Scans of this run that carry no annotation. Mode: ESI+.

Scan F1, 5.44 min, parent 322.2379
65.9160(40)|104.0274(35)|135.0023(40)|180.0432(38)|218.8797(451)|257.1380(42)|268.8404(44)|290.1744(45)|304.1911(62)|304.2276(107)|322.2377(1000)

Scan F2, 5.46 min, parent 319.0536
111.8912(20)|154.0248(19)|159.8157(19)|213.9847(73)|231.9952(1000)|237.0010(28)|244.2853(21)|250.0056(826)|255.0111(567)|273.0214(215)|278.0003(22)|278.0269(191)|296.0382(54)|311.1581(22)

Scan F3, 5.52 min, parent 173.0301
89.9404(30)|90.9037(19)|90.9408(16)|90.9483(13)|98.9846(18)|99.0037(51)|107.9507(40)|108.9512(22)|109.1016(34)|122.0195(381)|125.9612(83)|126.9616(31)|128.9509(17)|130.9665(88)|131.9299(30)|131.9667(33)|131.9701(39)|132.0037(159)|137.0599(17)|145.0352(70)|145.1011(13)|146.9612(28)|148.9771(226)|149.9404(103)|149.9784(146)|150.0142(1000)|167.9509(12)|173.0302(248)

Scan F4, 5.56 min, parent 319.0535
122.9762(24)|147.8528(21)|188.1450(22)|213.9848(99)|218.7998(208)|231.9951(1000)|237.0005(29)|250.0056(720)|255.0110(549)|270.9151(21)|273.0216(265)|278.0270(192)|296.0375(53)|301.1383(35)|301.1792(23)|301.2355(33)

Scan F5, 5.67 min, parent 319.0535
79.9030(16)|188.0302(16)|201.9429(23)|205.1226(16)|213.9843(75)|231.9951(1000)|237.0011(40)|250.0057(759)|255.0109(576)|268.0162(29)|273.0216(250)|273.7665(19)|278.0270(183)|284.2518(14)|296.0383(36)|301.1201(15)|301.1549(19)|307.9082(20)

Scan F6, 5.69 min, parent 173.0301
71.9300(14)|72.9378(12)|89.9404(39)|90.9038(15)|90.9408(13)|97.0081(14)|99.0038(49)|107.9508(40)|108.9511(16)|109.1015(26)|122.0194(379)|125.9612(75)|126.9616(31)|128.9512(11)|130.9665(73)|131.9300(22)|131.9663(50)|131.9748(12)|132.0037(175)|145.0353(79)|145.1011(12)|146.9615(20)|148.9770(216)|149.9404(107)|149.9781(139)|150.0142(1000)|167.9509(13)|173.0301(270)

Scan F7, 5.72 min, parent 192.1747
52.0275(6)|100.0247(18)|101.8694(5)|105.9633(12)|109.9034(9)|110.0091(11)|113.9640(10)|118.0348(7)|119.0494(18)|128.0194(186)|137.0173(6)|141.9592(6)|145.9243(10)|146.0298(41)|146.1047(9)|150.9299(8)|151.0354(65)|168.9400(41)|169.0460(8)|192.1747(1000)

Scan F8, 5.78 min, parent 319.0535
54.0109(14)|114.8604(14)|123.9094(16)|124.0396(21)|213.9844(89)|231.9951(1000)|236.9999(24)|250.0057(853)|255.0110(541)|268.0158(18)|273.0217(255)|278.0269(177)|281.0580(16)|295.9174(18)|296.0366(50)|301.1533(16)

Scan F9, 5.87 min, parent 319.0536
64.0122(17)|68.9200(16)|75.0853(18)|93.0702(23)|201.9029(18)|213.9847(70)|217.9821(262)|231.9951(1000)|234.0577(65)|237.0009(29)|250.0056(745)|255.0110(571)|259.1161(29)|259.1340(22)|273.0215(245)|278.0009(49)|278.0268(193)|296.0110(43)|296.0379(34)|301.7025(26)

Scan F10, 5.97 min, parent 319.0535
66.9180(21)|111.0551(20)|114.9489(19)|123.9492(21)|124.0173(22)|125.8546(24)|195.9747(28)|213.9848(87)|217.2672(315)|231.9951(1000)|237.0007(35)|250.0057(792)|255.0111(635)|273.0218(250)|278.0269(240)|296.0378(56)|301.1450(22)

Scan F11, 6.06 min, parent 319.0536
106.9720(14)|107.0219(13)|124.0233(12)|195.9747(16)|207.9909(11)|209.0793(13)|213.9841(79)|217.9396(12)|225.0777(14)|231.9951(1000)|237.0005(37)|250.0056(743)|255.0110(587)|268.0159(20)|273.0214(260)|278.0269(243)|296.0376(45)|319.0538(15)

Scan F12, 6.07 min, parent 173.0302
89.9404(26)|90.9037(23)|90.9408(15)|97.0081(14)|99.0037(55)|107.9508(34)|108.9513(21)|109.1016(20)|119.0858(13)|122.0194(357)|125.9612(72)|126.9617(27)|128.9510(19)|130.9665(79)|131.0857(192)|131.9299(35)|131.9670(29)|131.9697(39)|132.0037(188)|145.0353(87)|145.1013(46)|146.9612(18)|148.9771(224)|149.9404(101)|149.9795(134)|150.0142(1000)|158.1091(26)|173.0302(289)

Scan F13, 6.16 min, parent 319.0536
74.0295(17)|83.9520(17)|99.0446(18)|105.9919(15)|127.0396(20)|213.9845(87)|215.9437(336)|231.9951(1000)|233.1793(16)|233.9998(18)|234.2646(15)|237.0006(31)|250.0057(801)|252.0106(23)|255.0112(582)|273.0217(263)|278.0268(223)|296.0375(55)|319.0529(25)

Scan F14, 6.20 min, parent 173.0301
72.0451(45)|89.0715(66)|89.9405(26)|90.9038(18)|90.9408(14)|99.0037(61)|104.0091(13)|107.9507(47)|109.1014(30)|122.0194(356)|125.9611(74)|126.9615(25)|128.9505(14)|130.9665(73)|131.0857(30)|131.9299(26)|131.9669(38)|131.9699(31)|131.9751(13)|132.0037(157)|145.0353(85)|145.1011(14)|146.9614(23)|148.9770(203)|149.9404(86)|149.9801(132)|150.0141(1000)|173.0302(295)

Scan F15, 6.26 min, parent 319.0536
63.0909(14)|213.9751(14)|213.9843(85)|231.9951(1000)|237.0007(48)|250.0056(760)|255.0111(565)|268.0168(27)|273.0215(244)|278.0269(204)|296.0380(56)

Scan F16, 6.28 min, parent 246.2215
197.0096(17)|201.9652(18)|217.0105(73)|217.0237(175)|246.2216(1000)

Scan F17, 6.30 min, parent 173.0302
61.0404(23)|89.9405(27)|90.9038(18)|97.0078(13)|99.0037(62)|107.9508(42)|108.9513(14)|109.1015(21)|117.1026(28)|122.0194(406)|125.9612(77)|126.9616(26)|128.9508(15)|130.9665(85)|131.0857(26)|131.9300(21)|131.9669(31)|131.9700(26)|132.0037(200)|145.0352(76)|145.1014(18)|146.9613(19)|148.9771(201)|149.9404(90)|149.9789(127)|150.0142(1000)|167.9510(15)|173.0302(310)

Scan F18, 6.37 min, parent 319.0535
50.9849(20)|51.9505(18)|58.9610(18)|187.8207(21)|213.9846(74)|231.9951(1000)|237.0005(33)|250.0057(842)|254.8490(20)|255.0111(649)|273.0215(271)|273.8055(21)|278.0270(253)|283.1697(26)|296.0372(42)|301.1426(25)|301.1786(25)|319.0550(25)

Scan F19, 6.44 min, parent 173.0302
89.9403(28)|90.9038(13)|90.9409(16)|99.0037(57)|104.0092(14)|107.9508(38)|108.9512(14)|109.1016(13)|122.0194(386)|125.9612(64)|126.9617(28)|128.9509(13)|130.9665(68)|131.0856(25)|131.9300(18)|131.9659(30)|131.9698(24)|132.0037(159)|145.0353(96)|145.1008(14)|146.9613(14)|148.9770(198)|149.9404(69)|149.9784(116)|150.0142(1000)|169.9776(11)|173.0302(313)

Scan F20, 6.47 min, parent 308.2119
52.9249(32)|55.9339(32)|122.0603(82)|137.0598(100)|141.9952(39)|156.8735(37)|175.1125(41)|272.1647(76)|272.2006(127)|276.1583(47)|290.1746(76)|290.2108(134)|290.2478(100)|308.2126(1000)

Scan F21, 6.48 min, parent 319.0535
83.9210(20)|112.9401(20)|121.9978(22)|145.8320(23)|163.0762(21)|180.0652(22)|207.0766(80)|208.0608(108)|213.9849(91)|224.9439(19)|231.9951(1000)|237.0012(54)|250.0055(830)|255.0110(684)|268.0162(38)|273.0215(318)|278.0267(272)|296.0380(69)

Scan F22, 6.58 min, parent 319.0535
85.9884(18)|95.0861(25)|99.0445(32)|113.0871(16)|152.0342(21)|154.9424(19)|157.0689(28)|160.9068(21)|177.0544(20)|195.9742(26)|196.2008(19)|213.9839(94)|221.1169(28)|231.1053(46)|231.9951(1000)|237.0008(57)|250.0056(871)|255.0111(648)|273.0214(265)|278.0276(213)|285.9822(25)|296.0381(55)|301.1424(19)|319.0539(42)

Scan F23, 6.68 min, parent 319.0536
99.0444(39)|103.0137(21)|108.9275(24)|114.1277(19)|132.0440(21)|179.2213(21)|192.2376(24)|195.9742(30)|213.9844(60)|226.2064(23)|231.9951(1000)|234.0643(34)|237.0008(59)|250.0058(828)|255.0112(663)|268.0154(38)|273.0215(324)|278.0270(272)|278.1371(28)|296.0369(44)|301.1177(87)|301.1407(35)

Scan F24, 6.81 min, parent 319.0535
80.9040(13)|96.8745(13)|97.0073(12)|99.0446(20)|103.0137(13)|213.9846(63)|221.1177(14)|231.9951(1000)|237.0011(43)|249.7975(13)|250.0057(731)|254.7357(14)|255.0110(557)|268.0164(28)|273.0218(257)|278.0270(254)|296.0378(60)|319.0539(31)

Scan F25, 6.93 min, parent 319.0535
53.0043(15)|99.8581(16)|109.8698(15)|124.0276(18)|148.0541(17)|163.1118(14)|163.9388(14)|195.9748(20)|200.7989(15)|213.9844(80)|231.9951(1000)|237.0011(39)|250.0056(798)|255.0110(698)|259.1341(20)|268.0176(19)|273.0216(248)|273.1496(21)|278.0269(245)|296.0382(74)|319.0522(17)

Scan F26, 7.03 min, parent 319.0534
58.0233(16)|82.9584(18)|103.1177(17)|145.0926(18)|213.9846(106)|218.8649(53)|218.8784(148)|222.0885(16)|231.9951(1000)|237.0016(29)|241.0966(44)|250.0057(837)|255.0110(560)|273.0051(32)|273.0214(249)|278.0272(288)|287.1020(120)|296.0370(69)|296.0564(16)|301.1181(502)|319.0540(25)

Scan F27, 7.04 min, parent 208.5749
53.0030(10)|56.9657(12)|57.0706(850)|74.0010(11)|95.0496(12)|97.9917(11)|117.9605(12)|128.0096(16)|137.0145(186)|146.0198(129)|147.0355(22)|156.0404(92)|158.0101(10)|160.0305(61)|165.0458(1000)|169.0359(25)|174.0511(646)|177.0553(20)|188.0617(528)|195.0607(11)|195.9748(27)|197.0671(163)

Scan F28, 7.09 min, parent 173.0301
89.9405(18)|90.9037(11)|95.0857(10)|99.0037(60)|104.0091(13)|107.9508(37)|108.9513(14)|109.1016(19)|113.9641(11)|122.0194(354)|125.9613(49)|126.9617(25)|128.9509(19)|130.1591(21)|130.9664(53)|131.0856(17)|131.9299(11)|131.9669(24)|131.9699(22)|132.0037(164)|145.0352(98)|145.1014(20)|146.9615(16)|148.9770(153)|149.9404(52)|149.9779(95)|150.0141(1000)|173.0302(318)

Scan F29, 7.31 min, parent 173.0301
89.9405(18)|90.9037(12)|97.0081(11)|99.0037(47)|104.0091(14)|107.9509(31)|108.9512(14)|109.1016(12)|122.0194(400)|125.9612(52)|126.9616(21)|128.9508(13)|130.9664(62)|131.0856(13)|131.9299(15)|131.9668(22)|131.9703(20)|132.0036(187)|145.0352(105)|145.1013(12)|146.9613(22)|148.9770(143)|149.9404(55)|149.9787(94)|150.0142(1000)|173.0302(383)

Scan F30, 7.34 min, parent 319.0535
80.8848(21)|81.0704(25)|111.0802(21)|116.8850(19)|117.0710(23)|121.1015(22)|138.9772(16)|160.9681(21)|213.0901(22)|213.9843(96)|225.0907(31)|231.9950(1000)|237.0011(59)|250.0055(795)|255.0110(667)|273.0214(284)|278.0270(256)|296.0372(72)|301.1416(22)|319.0526(26)

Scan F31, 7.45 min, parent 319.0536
54.9984(18)|81.0637(20)|88.1061(23)|100.9582(20)|107.0861(22)|125.8531(20)|195.9740(37)|213.9845(87)|231.9950(1000)|237.0007(46)|250.0056(760)|255.0109(672)|259.1336(27)|268.0163(43)|273.0214(337)|278.0268(263)|296.0374(56)|319.0534(29)

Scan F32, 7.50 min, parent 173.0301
89.9405(19)|90.9037(11)|97.0079(12)|99.0036(65)|104.0091(11)|107.9507(35)|108.9513(12)|122.0194(379)|123.9455(10)|125.9613(42)|126.9616(13)|128.9509(19)|130.9665(65)|131.0856(12)|131.9300(15)|131.9669(31)|131.9706(12)|132.0037(182)|137.0598(11)|145.0352(110)|145.1008(12)|146.9613(20)|148.9770(136)|149.9404(44)|149.9781(89)|150.0141(1000)|169.9773(10)|173.0302(398)

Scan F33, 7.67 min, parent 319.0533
75.9462(15)|81.0351(17)|208.9075(19)|213.9844(90)|231.9949(1000)|237.0007(37)|250.0055(824)|255.0109(612)|268.7102(23)|273.0214(328)|278.0269(296)|296.0367(67)|319.0526(34)

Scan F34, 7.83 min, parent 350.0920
57.9491(51)|123.0572(51)|135.0807(187)|137.0208(56)|150.1040(1000)|208.2059(60)|219.0829(91)|219.0936(641)|252.9636(67)|253.0155(63)|268.0390(469)|309.0660(400)|332.2573(63)

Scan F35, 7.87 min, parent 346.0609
146.0726(1000)|264.0077(438)|272.1403(55)|305.0341(167)|314.2481(60)

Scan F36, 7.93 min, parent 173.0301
89.9405(12)|90.9037(13)|99.0037(43)|104.0090(15)|105.9351(10)|107.9507(25)|122.0194(379)|123.9458(10)|125.9611(40)|126.9614(12)|128.9509(21)|130.9663(46)|131.0854(14)|131.9669(22)|131.9706(11)|132.0036(206)|145.0352(125)|145.1013(12)|146.9612(26)|148.9770(137)|149.9404(43)|149.9790(81)|150.0141(1000)|173.0301(454)

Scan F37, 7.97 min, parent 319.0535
53.9641(23)|56.9710(22)|94.8978(22)|101.0603(29)|124.0620(24)|125.0966(19)|147.0657(23)|163.2125(24)|185.0621(21)|197.0952(36)|213.0902(30)|213.9847(83)|216.1041(359)|216.1172(112)|225.0906(41)|231.9949(1000)|237.0008(58)|250.0054(866)|255.0110(687)|273.0213(245)|278.0266(365)|296.0371(82)|301.6817(24)|319.0535(37)

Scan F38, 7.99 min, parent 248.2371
96.1330(15)|108.9945(13)|112.0396(12)|121.1014(21)|142.9387(12)|152.1070(14)|161.0594(14)|175.1481(17)|178.0863(17)|187.1490(12)|192.9688(13)|203.1428(14)|212.2173(13)|213.1272(20)|215.1938(330)|220.1694(13)|230.1539(28)|231.1379(356)|248.2372(1000)

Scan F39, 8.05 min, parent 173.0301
89.9406(13)|90.9037(17)|99.0037(50)|107.9508(24)|109.1015(22)|122.0194(373)|125.9612(41)|126.9616(19)|128.9507(20)|130.9664(42)|131.9298(11)|131.9670(27)|132.0036(201)|145.0352(107)|146.9613(21)|148.9770(125)|149.9402(30)|149.9778(71)|150.0141(1000)|173.0301(421)

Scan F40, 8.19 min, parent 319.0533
65.9700(21)|130.0658(28)|137.0961(27)|195.9749(29)|213.9845(91)|225.0905(26)|226.0945(25)|231.9951(1000)|237.0012(33)|250.0054(816)|255.0110(708)|273.0213(375)|278.0270(321)|294.7489(28)|296.0362(53)|319.0540(36)

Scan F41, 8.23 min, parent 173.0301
89.9404(15)|99.0036(45)|104.0092(13)|107.9508(22)|108.9512(12)|109.1014(17)|122.0194(376)|125.9611(25)|126.9615(18)|128.9510(24)|130.9665(43)|131.0856(13)|131.9666(17)|131.9703(10)|132.0037(180)|145.0352(115)|145.1010(12)|146.9613(21)|148.9770(108)|149.9406(29)|149.9807(64)|150.0141(1000)|169.9773(14)|173.0301(397)

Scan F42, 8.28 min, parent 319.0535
98.8923(17)|123.0811(18)|139.0494(16)|184.8896(16)|197.9788(16)|201.0908(18)|213.0904(26)|213.9842(87)|225.0916(20)|231.9950(1000)|237.0008(55)|250.0054(791)|255.0109(626)|268.0144(19)|273.0214(293)|278.0269(362)|296.0372(107)|301.7068(17)|319.0536(47)

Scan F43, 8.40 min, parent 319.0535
69.9361(18)|69.9713(19)|213.9849(109)|231.9950(1000)|237.0005(53)|250.0054(719)|255.0109(610)|268.0161(25)|273.0216(250)|278.0267(341)|285.0518(24)|289.2508(22)|296.0376(82)|319.0535(35)

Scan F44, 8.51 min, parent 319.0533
51.0273(22)|53.0452(25)|53.9958(26)|101.0604(34)|107.0495(33)|109.1015(34)|130.9294(24)|157.1510(23)|167.1981(22)|213.0911(58)|213.9848(94)|215.1977(164)|215.2108(515)|225.0913(39)|231.9949(1000)|237.0009(53)|250.0054(760)|255.0106(606)|273.0214(401)|278.0266(374)|296.0373(66)|319.0524(56)

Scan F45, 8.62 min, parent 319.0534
81.0704(28)|133.1013(32)|175.0154(34)|182.1362(28)|186.1484(34)|204.0478(27)|213.9846(112)|231.9950(1000)|237.0005(64)|250.0055(887)|255.0109(715)|273.0217(302)|278.0269(370)|296.0371(110)

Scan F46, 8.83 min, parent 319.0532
71.0862(15)|109.0652(12)|157.1015(12)|165.0546(1000)|213.9844(21)|220.9271(16)|220.9461(35)|220.9651(43)|220.9769(31)|225.0914(12)|231.9951(292)|237.0008(14)|250.0053(211)|255.0108(208)|273.0212(86)|278.0273(119)|296.0372(36)|301.1800(14)

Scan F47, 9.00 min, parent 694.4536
54.9055(41)|81.0705(46)|83.0859(39)|92.1148(39)|95.0860(58)|97.1017(40)|109.1017(47)|124.0504(43)|131.8652(39)|137.0758(40)|142.1439(40)|144.0677(42)|160.0693(43)|167.1656(39)|204.1384(450)|215.7487(1000)|222.1492(56)|227.1271(71)|245.1378(77)|296.1859(188)|311.2579(248)|331.1396(49)|375.1431(50)|479.3353(94)|532.3995(998)|534.2625(47)|694.4523(264)

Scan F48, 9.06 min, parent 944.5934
71.9149(18)|73.0291(26)|81.0704(18)|85.0289(44)|85.1016(21)|91.0396(27)|95.0860(23)|97.0287(32)|125.8474(16)|185.0689(17)|207.8816(16)|270.1579(18)|273.9171(17)|290.2108(222)|308.2219(124)|313.2738(144)|364.2480(53)|382.2586(120)|413.5023(18)|452.2634(23)|477.0983(20)|620.4878(1000)|782.5411(438)|786.7827(17)|894.0657(17)|898.7878(20)|940.2182(17)|944.5939(464)

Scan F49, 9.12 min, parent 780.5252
61.0291(24)|69.0707(27)|73.0291(29)|81.0705(43)|85.0289(33)|91.0396(42)|95.0860(43)|97.0290(27)|97.1015(35)|121.1014(35)|122.1618(20)|123.1171(23)|127.0394(22)|135.1174(23)|168.1469(20)|257.1682(20)|262.2151(22)|290.2110(390)|308.2215(201)|311.2579(182)|338.6604(19)|364.2470(95)|382.2585(196)|428.0811(17)|456.1401(24)|617.4619(28)|618.4720(1000)|780.5245(374)

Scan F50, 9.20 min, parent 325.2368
67.0549(234)|71.0862(302)|81.0704(333)|85.0654(132)|85.1017(134)|93.0704(143)|95.0860(551)|99.0809(305)|107.0860(166)|109.1015(361)|111.0808(161)|113.0964(133)|121.1014(193)|123.1171(158)|125.0964(155)|127.1120(129)|133.1013(149)|135.1169(146)|141.0911(460)|141.1273(316)|155.1066(531)|220.9341(176)|220.9518(126)|223.2052(321)|251.2004(261)|275.2000(248)|307.2267(140)|325.2358(1000)

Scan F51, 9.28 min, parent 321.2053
67.0549(26)|81.0703(45)|93.0702(33)|95.0859(33)|107.0859(28)|109.1014(41)|119.0858(31)|131.0855(27)|133.0647(40)|133.1010(28)|145.1012(25)|147.0802(34)|149.0961(34)|159.0802(48)|159.1170(27)|161.0960(33)|177.0907(47)|205.1593(64)|215.1430(29)|225.1635(27)|233.1531(108)|243.1736(41)|261.1854(80)|265.1795(62)|271.1693(158)|289.1796(1000)|303.1943(32)|321.2035(947)

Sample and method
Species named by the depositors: Synechococcus and Environmental
Instrument: Q-Exactive HF
Preparation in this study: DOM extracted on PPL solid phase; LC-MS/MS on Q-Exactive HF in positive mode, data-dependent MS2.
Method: Q-Exactive HF, positive mode, MS2
Study: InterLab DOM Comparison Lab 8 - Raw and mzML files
